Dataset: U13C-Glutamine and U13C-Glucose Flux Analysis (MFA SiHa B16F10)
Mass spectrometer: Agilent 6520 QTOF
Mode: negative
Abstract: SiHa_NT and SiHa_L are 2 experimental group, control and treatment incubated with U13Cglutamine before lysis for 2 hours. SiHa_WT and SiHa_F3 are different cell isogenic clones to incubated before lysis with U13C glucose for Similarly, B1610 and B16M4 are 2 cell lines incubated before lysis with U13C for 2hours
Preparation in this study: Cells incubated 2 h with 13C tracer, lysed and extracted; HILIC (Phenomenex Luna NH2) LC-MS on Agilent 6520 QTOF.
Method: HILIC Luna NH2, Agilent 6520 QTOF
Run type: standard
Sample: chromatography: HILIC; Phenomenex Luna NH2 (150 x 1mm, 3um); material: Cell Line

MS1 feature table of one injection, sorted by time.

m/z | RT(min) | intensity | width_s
88.988 | 16.50 | 1.3e3 | 18
285.099 | 16.51 | 1.1e3 | 7
414.972 | 16.51 | 1.1e3 | 14
406.241 | 16.51 | 8.2e2 | 17
418.252 | 16.51 | 8.0e2 | 51
254.906 | 16.51 | 7.9e2 | 24
197.956 | 16.51 | 7.2e2 | 10
260.920 | 16.51 | 7.2e2 | 37
304.167 | 16.53 | 9.3e2 | 10
445.284 | 16.53 | 7.2e2 | 30
350.870 | 16.55 | 1.1e3 | 6
418.907 | 16.55 | 1.0e3 | 24
265.004 | 16.56 | 1.1e3 | 9
380.903 | 16.56 | 9.2e2 | 18
257.924 | 16.60 | 1.2e3 | 28
271.097 | 16.60 | 9.4e2 | 8
601.328 | 16.60 | 9.0e2 | 6
399.864 | 16.60 | 8.3e2 | 45
372.863 | 16.60 | 7.8e2 | 13
386.034 | 16.61 | 1.6e3 | 18
338.064 | 16.61 | 8.0e2 | 21
157.122 | 16.63 | 1.2e3 | 59
340.980 | 16.63 | 1.0e3 | 12
437.968 | 16.63 | 9.9e2 | 32
439.878 | 16.63 | 8.4e2 | 41
196.908 | 16.65 | 1.4e3 | 8
435.274 | 16.65 | 1.1e3 | 10
235.181 | 16.65 | 1.1e3 | 65
265.009 | 16.65 | 9.9e2 | 7
253.018 | 16.65 | 9.6e2 | 11
437.972 | 16.65 | 8.6e2 | 61
141.015 | 16.65 | 8.5e2 | 27
416.872 | 16.65 | 8.3e2 | 30
291.102 | 16.65 | 7.9e2 | 9
473.293 | 16.66 | 1.1e3 | 10
275.109 | 16.66 | 1.1e3 | 11
177.033 | 16.66 | 9.6e2 | 17
404.231 | 16.66 | 9.5e2 | 17
463.277 | 16.68 | 1.1e3 | 74
602.324 | 16.68 | 1.0e3 | 12
435.279 | 16.68 | 1.0e3 | 56
318.882 | 16.70 | 1.4e3 | 8
285.100 | 16.70 | 1.1e3 | 8
247.048 | 16.70 | 7.3e2 | 26
364.889 | 16.71 | 1.4e3 | 38
581.364 | 16.71 | 1.1e3 | 47
413.863 | 16.71 | 9.4e2 | 28
192.068 | 16.73 | 1.1e3 | 5
266.151 | 16.73 | 1.0e3 | 40
259.920 | 16.73 | 1.0e3 | 29
304.169 | 16.73 | 9.7e2 | 41
152.930 | 16.73 | 9.2e2 | 36
519.851 | 16.73 | 7.5e2 | 47
656.792 | 16.73 | 7.3e2 | 49
601.322 | 16.75 | 1.5e3 | 21
315.848 | 16.75 | 1.3e3 | 20
177.039 | 16.75 | 1.1e3 | 13
314.856 | 16.75 | 9.4e2 | 19
312.850 | 16.76 | 1.7e3 | 12
162.892 | 16.76 | 1.4e3 | 17
236.871 | 16.76 | 1.4e3 | 14
160.893 | 16.76 | 1.1e3 | 18
233.047 | 16.76 | 1.1e3 | 14
318.149 | 16.76 | 1.1e3 | 45
235.112 | 16.76 | 1.1e3 | 30
358.881 | 16.76 | 7.3e2 | 22
320.848 | 16.78 | 1.3e3 | 16
312.895 | 16.78 | 1.3e3 | 21
265.004 | 16.78 | 1.3e3 | 27
239.872 | 16.78 | 1.3e3 | 14
156.895 | 16.78 | 1.2e3 | 12
242.872 | 16.78 | 1.1e3 | 17
211.078 | 16.78 | 1.0e3 | 36
439.114 | 16.78 | 9.4e2 | 28
378.815 | 16.78 | 8.7e2 | 15
390.831 | 16.78 | 8.2e2 | 22
699.392 | 16.78 | 7.6e2 | 28
237.872 | 16.80 | 1.7e3 | 9
214.914 | 16.80 | 1.3e3 | 22
275.106 | 16.80 | 1.3e3 | 49
320.854 | 16.80 | 1.1e3 | 13
489.292 | 16.80 | 9.8e2 | 36
415.872 | 16.80 | 9.0e2 | 32
195.034 | 16.81 | 1.5e3 | 15
134.972 | 16.81 | 1.2e3 | 40
579.815 | 16.81 | 8.3e2 | 35
438.968 | 16.81 | 7.9e2 | 33
405.159 | 16.83 | 1.0e3 | 25
455.822 | 16.83 | 9.8e2 | 10
353.859 | 16.83 | 9.0e2 | 32
261.127 | 16.83 | 8.5e2 | 40
453.793 | 16.83 | 7.8e2 | 16
380.907 | 16.83 | 7.8e2 | 10
334.145 | 16.85 | 7.7e2 | 40
133.009 | 16.85 | 7.4e2 | 9
406.247 | 16.86 | 1.4e3 | 79
122.967 | 16.86 | 9.8e2 | 5
390.252 | 16.88 | 1.3e3 | 57
237.869 | 16.90 | 1.4e3 | 11
354.856 | 16.90 | 1.0e3 | 34
239.870 | 16.90 | 7.9e2 | 7
594.777 | 16.91 | 1.3e3 | 39
448.270 | 16.91 | 1.2e3 | 76
455.832 | 16.91 | 9.7e2 | 22
347.209 | 16.91 | 8.8e2 | 29
193.056 | 16.93 | 1.1e3 | 14
418.248 | 16.93 | 9.2e2 | 6
476.309 | 16.93 | 8.0e2 | 5
198.957 | 16.93 | 7.9e2 | 8
270.934 | 16.93 | 7.4e2 | 6
285.097 | 16.95 | 1.0e3 | 6
137.936 | 16.95 | 9.2e2 | 46
356.989 | 16.95 | 8.9e2 | 21
517.846 | 16.95 | 7.9e2 | 7
611.147 | 16.96 | 7.3e2 | 24
356.994 | 16.98 | 9.5e2 | 23
612.787 | 16.98 | 9.0e2 | 16
211.079 | 16.98 | 8.1e2 | 21
273.004 | 16.98 | 7.3e2 | 8
458.825 | 17.00 | 1.2e3 | 36
435.275 | 17.00 | 9.8e2 | 13
247.049 | 17.00 | 8.1e2 | 15
578.816 | 17.01 | 1.6e3 | 48
536.806 | 17.01 | 1.5e3 | 42
434.293 | 17.01 | 1.2e3 | 48
533.812 | 17.01 | 1.1e3 | 21
270.891 | 17.01 | 9.7e2 | 17
371.868 | 17.01 | 9.2e2 | 45
431.834 | 17.01 | 7.2e2 | 23
457.830 | 17.03 | 1.3e3 | 36
552.819 | 17.03 | 1.3e3 | 39
490.802 | 17.03 | 1.1e3 | 30
198.954 | 17.03 | 9.0e2 | 29
261.125 | 17.03 | 8.4e2 | 32
138.940 | 17.03 | 8.1e2 | 6
457.293 | 17.03 | 8.0e2 | 15
514.947 | 17.05 | 1.5e3 | 63
518.849 | 17.06 | 1.6e3 | 69
285.098 | 17.06 | 1.3e3 | 8
500.839 | 17.06 | 1.1e3 | 30
255.235 | 17.08 | 9.9e2 | 14
577.819 | 17.08 | 8.7e2 | 46
439.110 | 17.08 | 8.4e2 | 6
361.191 | 17.10 | 1.1e3 | 47
330.901 | 17.10 | 9.4e2 | 8
494.311 | 17.10 | 7.6e2 | 18
311.901 | 17.11 | 1.1e3 | 42
416.869 | 17.11 | 1.0e3 | 14
208.069 | 17.11 | 9.6e2 | 13
312.986 | 17.11 | 8.3e2 | 22
475.302 | 17.13 | 1.5e3 | 107
252.924 | 17.13 | 1.2e3 | 17
607.383 | 17.13 | 1.0e3 | 70
372.859 | 17.13 | 1.0e3 | 9
278.154 | 17.13 | 7.7e2 | 14
476.299 | 17.13 | 7.3e2 | 8
380.905 | 17.15 | 8.6e2 | 20
477.838 | 17.15 | 8.3e2 | 47
612.786 | 17.15 | 7.7e2 | 8
519.329 | 17.20 | 9.2e2 | 93
439.882 | 17.20 | 8.2e2 | 24
196.993 | 17.20 | 7.7e2 | 28
285.099 | 17.21 | 1.2e3 | 45
260.920 | 17.21 | 8.4e2 | 22
439.875 | 17.21 | 8.2e2 | 9
420.248 | 17.21 | 7.4e2 | 6
275.884 | 17.23 | 1.7e3 | 20
581.367 | 17.23 | 1.1e3 | 142
259.924 | 17.23 | 7.6e2 | 14
347.207 | 17.25 | 8.4e2 | 11
59.015 | 17.26 | 1.7e3 | 51
211.077 | 17.26 | 1.0e3 | 8
404.232 | 17.26 | 1.0e3 | 11
193.053 | 17.28 | 1.0e3 | 7
347.212 | 17.28 | 8.8e2 | 42
450.288 | 17.28 | 8.8e2 | 43
454.835 | 17.31 | 1.2e3 | 28
304.167 | 17.33 | 1.0e3 | 17
275.106 | 17.35 | 1.1e3 | 10
196.033 | 17.35 | 9.4e2 | 16
276.821 | 17.35 | 8.7e2 | 15
118.930 | 17.36 | 1.7e3 | 25
325.005 | 17.36 | 9.6e2 | 29
880.016 | 17.36 | 8.1e2 | 6
375.859 | 17.36 | 7.3e2 | 25
217.854 | 17.38 | 1.5e3 | 13
143.107 | 17.38 | 1.1e3 | 60
296.832 | 17.38 | 9.2e2 | 10
506.815 | 17.38 | 9.2e2 | 58
138.920 | 17.40 | 1.6e3 | 8
193.055 | 17.40 | 8.8e2 | 6
407.271 | 17.40 | 7.5e2 | 9
121.030 | 17.40 | 7.2e2 | 14
295.831 | 17.41 | 1.5e3 | 13
429.837 | 17.41 | 1.2e3 | 51
372.809 | 17.41 | 1.0e3 | 12
316.890 | 17.43 | 7.9e2 | 17
160.892 | 17.46 | 1.3e3 | 33
493.313 | 17.46 | 9.2e2 | 20
377.858 | 17.46 | 8.5e2 | 11
